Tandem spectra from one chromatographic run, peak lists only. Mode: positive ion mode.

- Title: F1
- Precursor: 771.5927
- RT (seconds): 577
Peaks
123.1119  8;
179.1380  8;
191.0026  7;
191.0703  9;
207.2103  7;
235.9647  8;
255.2319  11;
256.2361  12;
269.2498  21;
283.2690  28;
311.3008  10;
362.2755  7;
375.2153  12;
429.2950  10;
485.2861  16;
486.2870  17;
487.2979  12;
504.3121  8;
515.3232  16;
517.3568  10;
545.3690  8;
590.4009  8;
768.5865  13;
768.9636  8;
769.5635  56;
769.6878  8;
770.0463  8;
771.5909  100

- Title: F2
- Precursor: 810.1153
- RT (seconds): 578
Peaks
115.0756  6;
115.1120  32;
117.0911  23;
159.1402  8;
173.1541  100;
174.1580  15;
175.1324  13;
185.1332  13;
214.1546  8;
227.2013  41;
228.2033  10;
231.1963  39;
232.2019  8;
233.1747  23;
243.1762  6;
249.2075  8;
255.1556  8;
255.2322  13;
283.2631  47;
284.2693  7;
289.2378  7;
369.2615  15;
371.2421  10;
387.2712  10;
427.3003  11;
429.2834  16;
487.3237  8;
545.3615  8

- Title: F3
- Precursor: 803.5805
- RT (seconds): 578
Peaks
115.1121  44;
117.0903  35;
173.1539  100;
174.1564  12;
175.1316  10;
227.1992  17;
231.1936  21;
233.1734  18;
234.1817  11;
281.2427  17;
283.2618  14;
309.2750  13;
311.2173  15;
313.1965  15;
349.2633  9;
369.2599  14;
371.2435  20;
429.2820  17;
430.2791  10;
445.3255  14;
487.3203  24;
517.3522  9;
717.5054  11;
793.5673  9;
800.5740  9;
800.6191  9;
801.5033  11;
801.5825  59

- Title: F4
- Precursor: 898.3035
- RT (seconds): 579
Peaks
117.0913  48;
175.1321  53;
186.1229  35;
233.1749  71;
389.2527  56;
409.2709  38;
409.7745  43;
438.2873  55;
447.2921  52;
467.3083  58;
496.3305  100;
496.8313  43;
505.3360  80;
525.3503  62;
554.3683  65;
554.8719  44;
563.3777  50;
583.3954  39;
612.9147  36;
621.4166  46;
671.4570  40;
679.4589  48;
737.5023  58;
738.5052  36;
795.5500  38;
816.0703  36;
853.5853  48;
894.1169  45

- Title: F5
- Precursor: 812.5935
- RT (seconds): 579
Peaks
115.1120  39;
116.1141  7;
117.0907  18;
173.1541  100;
174.1587  10;
175.1326  11;
185.1340  15;
214.1552  16;
231.1957  32;
232.1988  6;
233.1744  11;
243.1787  6;
272.1966  7;
289.2375  10;
311.2194  10;
313.2002  7;
369.2613  14;
371.2405  14;
387.2732  7;
427.3049  7;
429.2837  16;
445.3123  7;
487.3232  8;
503.3544  6;
543.3841  6;
545.3627  5;
795.5411  5;
812.5966  6

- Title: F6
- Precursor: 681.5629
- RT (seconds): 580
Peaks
175.1127  3;
175.1311  4;
225.1346  3;
255.2322  13;
256.2325  3;
269.2471  7;
283.2622  19;
284.2705  6;
309.2822  6;
313.1996  5;
389.2513  4;
399.2172  3;
409.2735  7;
438.2861  6;
438.7890  3;
447.2964  3;
448.2929  4;
467.3094  9;
496.3313  3;
525.3462  6;
554.3677  4;
554.8736  5;
583.8933  4;
612.4094  4;
632.9316  4;
679.4501  9;
679.5426  11;
681.5637  100

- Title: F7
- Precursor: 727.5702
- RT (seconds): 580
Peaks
102.0775  3;
109.0996  3;
117.0929  3;
123.0817  5;
125.0935  3;
175.1293  4;
199.1745  3;
203.1382  4;
249.1494  3;
263.1369  3;
269.2344  4;
283.2646  5;
284.2691  4;
361.2343  3;
385.2004  4;
401.2271  7;
413.2688  6;
414.2698  4;
415.2062  3;
417.2287  5;
429.2498  3;
447.2784  6;
455.3010  4;
469.2824  4;
571.5096  4;
725.1555  4;
725.5483  14;
727.5704  100

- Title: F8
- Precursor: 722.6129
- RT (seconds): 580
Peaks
89.0597  12;
133.0899  11;
157.1200  10;
165.0905  11;
173.1532  7;
199.1697  15;
209.1249  6;
227.2004  100;
233.1707  6;
241.2194  8;
249.1526  8;
255.2325  61;
265.1475  6;
269.2466  11;
283.2640  82;
284.2721  10;
299.2627  7;
309.2797  11;
325.2197  6;
333.2086  8;
341.1950  7;
345.2348  6;
387.2601  6;
701.8069  6;
712.2384  6;
719.5438  20;
720.5720  16;
722.6082  13

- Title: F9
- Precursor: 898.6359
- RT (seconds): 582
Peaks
115.0756  50;
117.0910  49;
157.1223  42;
175.1333  49;
186.1252  65;
233.1743  39;
309.2795  48;
389.2494  47;
409.2697  54;
438.2866  100;
438.7885  48;
447.2916  72;
467.3070  77;
496.3266  42;
496.8300  56;
525.3478  50;
554.3698  56;
554.8687  45;
563.3755  59;
583.3895  51;
583.8945  42;
621.4200  36;
641.9318  38;
670.4563  41;
737.5022  39;
795.5417  52;
853.5829  68;
854.5944  36

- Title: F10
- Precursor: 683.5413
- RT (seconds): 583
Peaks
117.0890  4;
151.1108  3;
157.1220  2;
175.1325  3;
226.1514  2;
227.2024  2;
255.2310  2;
257.2388  2;
283.2628  5;
284.2682  4;
285.2579  2;
309.2805  4;
311.2925  2;
371.2391  2;
380.2460  2;
389.2507  2;
403.2463  2;
431.2753  3;
680.4633  5;
680.5654  2;
680.7105  11;
680.9650  9;
681.2161  4;
681.4728  6;
681.5607  7;
681.7116  2;
681.9813  4;
683.5417  100

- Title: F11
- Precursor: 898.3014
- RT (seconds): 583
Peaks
115.0752  48;
117.0917  100;
175.1328  37;
233.1739  74;
309.2785  55;
380.2449  49;
389.2507  78;
409.2611  59;
429.2858  38;
438.2866  58;
447.2929  55;
467.3031  81;
496.3319  49;
496.8340  35;
505.3281  44;
525.3505  71;
525.8523  55;
554.3745  46;
554.8727  41;
563.3752  66;
583.8942  42;
612.9123  48;
621.4153  33;
670.9504  35;
728.9960  34;
737.4973  42;
795.5378  54;
853.5829  48

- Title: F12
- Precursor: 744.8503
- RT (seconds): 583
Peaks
115.1116  11;
117.0911  12;
173.1532  58;
174.1581  12;
214.1557  13;
227.1965  12;
231.1978  12;
233.1747  23;
269.2537  10;
281.2493  55;
282.2482  10;
309.2781  16;
311.2169  14;
311.2932  10;
371.2443  10;
429.2828  11;
486.8302  10;
544.3802  11;
561.3954  9;
679.4639  10;
737.4930  10;
741.5833  24;
742.5799  20;
744.8494  100

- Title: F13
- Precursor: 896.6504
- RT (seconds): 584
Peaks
99.0807  43;
117.0909  100;
157.1197  63;
175.1323  84;
186.1247  59;
233.1754  85;
281.2428  51;
291.2181  56;
389.2508  82;
409.7718  48;
438.2871  76;
447.2922  82;
467.3080  63;
467.8092  51;
496.3268  65;
505.3362  75;
525.3558  54;
525.8523  47;
554.3724  73;
563.3734  65;
583.3965  76;
612.4092  78;
621.4186  45;
679.4580  89;
728.4963  44;
795.5358  56;
854.5947  42;
894.6551  45

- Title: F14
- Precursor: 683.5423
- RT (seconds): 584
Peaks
87.0418  3;
117.0908  9;
175.1363  4;
177.1260  4;
233.1768  6;
256.2380  5;
283.2637  12;
284.2657  3;
297.2767  4;
309.2772  9;
313.1988  7;
345.2456  3;
389.2530  4;
429.2658  3;
429.2918  4;
431.2734  10;
447.2889  8;
563.3607  3;
617.5093  3;
621.4172  3;
679.4709  4;
680.4620  7;
680.5881  3;
680.7122  16;
680.9631  16;
681.2150  11;
681.5255  13;
683.5418  100

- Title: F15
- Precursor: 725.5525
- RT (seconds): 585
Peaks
119.0927  5;
125.0929  5;
134.1102  5;
164.1245  4;
171.1388  5;
173.1570  7;
177.1144  7;
223.0891  5;
227.1977  5;
229.2073  5;
235.1322  8;
241.2168  5;
269.2530  4;
283.2604  9;
295.2657  7;
297.2709  5;
307.2627  6;
309.2800  8;
311.2941  7;
341.2030  9;
349.2011  5;
399.2173  6;
401.2260  6;
417.2962  5;
587.4728  10;
588.4686  6;
723.5746  20;
725.5546  100

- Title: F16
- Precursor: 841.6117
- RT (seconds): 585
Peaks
115.1113  60;
117.0907  34;
167.0715  19;
173.1534  100;
175.1328  18;
185.1365  27;
231.1967  40;
232.1982  18;
233.1733  46;
234.1846  22;
269.2483  19;
270.2515  26;
289.2389  29;
357.2404  19;
369.2500  21;
385.2339  17;
389.2585  22;
409.7720  18;
427.3061  18;
429.2782  26;
487.3236  19;
602.4277  19;
815.0648  18;
837.2849  17;
837.6454  19;
838.6375  33;
839.6123  31;
841.6190  71

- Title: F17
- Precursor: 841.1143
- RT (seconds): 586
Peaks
101.0955  18;
115.1109  36;
117.0921  29;
173.1538  100;
175.1345  17;
179.0715  12;
231.1965  32;
233.1762  26;
255.1561  12;
269.2475  28;
283.2620  12;
289.2360  13;
291.2232  14;
311.2231  12;
313.1997  14;
331.2228  14;
369.2589  12;
371.2402  28;
387.2745  23;
389.2495  12;
427.3015  13;
429.2776  19;
487.3202  13;
544.3756  11;
603.4112  11;
837.6475  30;
838.6584  18;
841.1029  19

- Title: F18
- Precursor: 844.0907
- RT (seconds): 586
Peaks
115.1115  6;
117.0930  3;
173.1528  19;
174.1566  2;
214.1585  3;
231.1931  6;
243.1773  5;
255.1563  2;
272.2000  3;
289.2131  2;
309.2787  8;
347.2021  3;
369.2640  3;
371.2436  5;
429.2802  4;
487.3246  4;
503.3533  3;
735.5277  2;
775.4884  3;
775.6232  2;
840.5646  4;
841.1034  3;
841.6149  7;
841.6646  5;
841.9163  5;
842.1122  4;
842.5826  6;
844.0906  100

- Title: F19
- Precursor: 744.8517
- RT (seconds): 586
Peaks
115.1117  17;
117.0900  11;
173.1531  34;
174.1556  7;
175.1348  9;
185.1349  12;
227.2008  16;
231.1959  21;
281.2487  12;
283.2647  8;
309.2802  14;
311.2969  10;
371.2402  9;
379.2513  7;
388.2764  9;
408.7708  8;
427.2987  7;
445.3108  7;
741.5801  21;
742.5858  15;
744.8511  100

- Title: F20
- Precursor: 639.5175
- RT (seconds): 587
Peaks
125.0930  1;
143.1123  1;
221.1009  1;
233.0753  1;
253.2109  2;
254.2168  1;
255.2305  14;
256.2372  1;
256.2844  1;
281.2471  2;
282.2518  1;
283.2645  8;
284.2680  2;
297.2746  1;
301.1360  2;
309.2452  1;
309.2809  6;
310.2810  4;
311.2932  2;
323.2562  1;
333.3245  3;
335.3423  2;
341.3199  1;
575.4777  1;
617.8935  1;
636.5289  1;
637.5392  19;
639.5162  100

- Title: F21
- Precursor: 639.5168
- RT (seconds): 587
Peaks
108.0931  1;
228.2004  1;
233.0789  1;
253.2163  2;
255.2321  8;
256.2361  5;
257.2379  1;
281.2475  4;
282.2541  1;
283.2622  6;
284.2675  2;
285.2679  1;
297.2793  1;
301.1481  1;
306.2888  1;
308.3004  1;
309.2809  6;
310.2816  1;
311.2939  2;
312.2943  2;
335.3433  2;
343.2223  1;
611.6530  1;
623.3912  1;
636.5299  1;
637.5360  15;
637.9630  1;
639.5172  100

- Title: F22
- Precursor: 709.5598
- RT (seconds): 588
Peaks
93.0684  1;
135.1174  2;
152.1170  1;
249.1420  1;
269.2461  2;
281.2477  6;
282.2523  2;
298.1683  1;
307.2589  3;
309.2801  5;
311.2765  2;
311.2990  3;
323.2560  2;
325.2724  2;
361.2396  2;
363.2592  1;
401.2334  4;
666.7256  1;
686.1061  2;
686.7864  2;
706.4933  2;
706.5135  2;
706.5248  1;
706.5767  2;
706.7115  1;
706.8051  2;
707.5806  25;
709.5578  100

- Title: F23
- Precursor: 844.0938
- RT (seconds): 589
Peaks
115.1120  4;
117.0909  4;
173.1545  10;
185.1367  3;
231.1955  5;
233.1735  1;
243.1786  1;
255.1587  2;
255.2331  1;
272.1981  1;
289.2368  1;
313.2022  1;
347.2786  2;
369.2634  3;
371.2424  3;
387.2764  2;
429.2821  3;
445.3130  2;
485.3485  1;
487.3280  2;
795.5351  1;
841.6191  2;
844.0928  100

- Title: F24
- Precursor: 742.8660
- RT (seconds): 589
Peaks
115.1116  81;
117.0910  32;
157.1241  23;
173.1538  100;
174.1577  36;
185.1336  37;
231.1956  74;
232.1949  29;
233.1740  36;
243.1766  22;
272.1979  32;
283.2638  80;
309.2795  37;
369.2628  22;
371.2446  27;
387.2783  30;
401.2302  26;
429.2795  23;
445.3130  32;
487.3243  22;
679.4603  25;
737.5092  26;
739.6014  37;
740.6063  42

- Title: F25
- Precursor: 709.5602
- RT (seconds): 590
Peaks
135.1147  4;
136.1059  3;
175.1310  3;
209.1160  3;
223.1359  4;
267.1591  6;
281.2510  5;
297.1680  4;
309.2792  9;
310.2817  5;
311.2960  8;
312.3032  4;
325.2195  3;
343.2200  3;
361.2391  6;
380.2597  3;
385.2544  3;
401.2317  19;
402.2419  3;
413.2660  3;
575.4622  3;
640.4907  3;
643.5293  6;
706.1347  5;
706.5672  6;
707.4894  5;
707.5769  47;
709.5587  100

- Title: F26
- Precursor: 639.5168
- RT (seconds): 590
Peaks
253.2208  6;
255.2331  18;
256.2351  5;
281.2478  7;
283.2644  12;
284.2711  3;
297.2795  4;
309.2798  13;
310.2863  4;
311.2910  5;
333.3257  3;
335.3478  5;
637.5365  100;
637.9589  6;
639.5223  29

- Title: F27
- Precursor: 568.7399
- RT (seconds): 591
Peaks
81.0730  47;
95.0462  49;
101.1101  46;
173.1514  100;
230.1464  46;
283.2597  60;
309.2852  51;
313.1946  46;
371.2427  55;
389.2460  58;
429.2813  45;
535.4729  44;
565.4412  54;
566.6218  46

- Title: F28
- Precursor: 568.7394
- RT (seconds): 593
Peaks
115.1122  84;
158.9639  48;
173.1559  90;
281.2514  46;
282.2787  66;
311.2420  100;
311.3131  58;
312.2356  58;
325.1299  46;
371.2345  94;
380.7408  48;
429.2800  54;
487.3293  51;
505.3417  47;
543.3727  47;
563.3773  46;
566.6163  53;
567.0337  52

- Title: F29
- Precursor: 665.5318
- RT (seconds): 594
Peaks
107.0829  2;
158.9601  1;
173.1537  1;
175.1337  2;
195.1014  2;
281.2480  9;
282.2534  3;
283.2039  2;
283.2637  22;
284.2677  3;
307.2640  2;
309.2791  22;
310.2807  6;
311.2961  2;
429.2841  2;
447.2960  3;
458.3072  1;
467.8121  1;
496.3285  2;
525.3455  2;
525.8481  1;
554.3731  4;
563.3724  2;
583.3942  1;
612.4122  3;
641.4346  2;
663.5478  19;
665.5314  100

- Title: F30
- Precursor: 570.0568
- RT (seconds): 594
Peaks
117.0900  9;
155.1413  6;
173.1282  8;
173.1524  11;
185.1339  7;
195.9665  7;
215.9989  6;
269.1290  8;
289.1744  6;
309.2715  7;
331.2119  8;
370.2664  7;
371.2449  8;
383.3142  23;
387.2666  7;
445.3194  8;
447.2856  10;
468.3224  7;
563.3775  9;
567.6214  9;
570.0555  100

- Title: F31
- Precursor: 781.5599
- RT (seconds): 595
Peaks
99.0816  23;
115.1112  44;
117.0876  20;
173.1555  100;
174.1558  20;
214.1577  24;
231.1930  25;
233.1736  24;
234.1799  24;
243.1753  22;
255.2303  24;
283.2645  38;
369.2555  35;
429.2813  42;
445.3048  33;
485.3004  20;
485.3392  25;
487.3245  27;
515.3609  23;
553.8732  22;
601.4288  20;
778.5203  20;
778.5972  21;
779.5881  45

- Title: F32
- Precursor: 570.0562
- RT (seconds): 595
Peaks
93.0721  7;
123.0698  7;
155.0684  7;
155.1459  8;
173.1576  11;
199.1708  9;
231.1923  8;
247.2278  7;
297.2468  6;
324.1498  7;
331.2117  9;
383.3152  15;
387.2663  7;
518.5473  7;
570.0555  100

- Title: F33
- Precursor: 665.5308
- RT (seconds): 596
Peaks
111.1138  7;
117.0909  10;
226.9592  6;
281.2471  28;
282.2522  18;
283.2620  58;
284.2685  26;
307.2636  6;
309.2791  100;
310.2808  26;
311.2917  20;
368.9531  7;
380.2483  7;
389.2459  7;
415.9319  6;
436.9380  8;
438.2815  9;
447.2936  7;
496.3270  12;
505.3340  6;
525.3459  9;
583.8911  7;
603.4202  7;
621.4272  7;
641.4345  7;
663.4366  6;
663.5485  60;
665.5324  65

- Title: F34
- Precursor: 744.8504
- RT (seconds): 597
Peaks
115.1106  11;
116.1146  7;
135.0967  7;
173.1555  11;
185.1392  7;
214.1559  7;
226.9533  10;
311.2937  8;
351.2088  9;
370.2645  8;
371.2476  10;
379.7578  6;
431.2090  7;
485.3396  7;
495.8329  7;
523.8483  11;
544.3578  7;
601.4211  7;
642.4373  6;
670.9497  7;
741.5769  29;
741.7762  7;
742.5818  37;
744.8499  100

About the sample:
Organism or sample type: Homo sapiens
Instrument: maXis
Preparation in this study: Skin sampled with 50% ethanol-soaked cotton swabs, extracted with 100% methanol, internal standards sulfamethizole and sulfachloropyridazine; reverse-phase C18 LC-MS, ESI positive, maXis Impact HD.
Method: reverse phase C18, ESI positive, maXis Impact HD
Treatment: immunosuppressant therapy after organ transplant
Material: hand skin swab
Side: Right
Time: clinic visit
Extract: methanol 100%
Clinical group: transplant recipients, chronic illness
Project: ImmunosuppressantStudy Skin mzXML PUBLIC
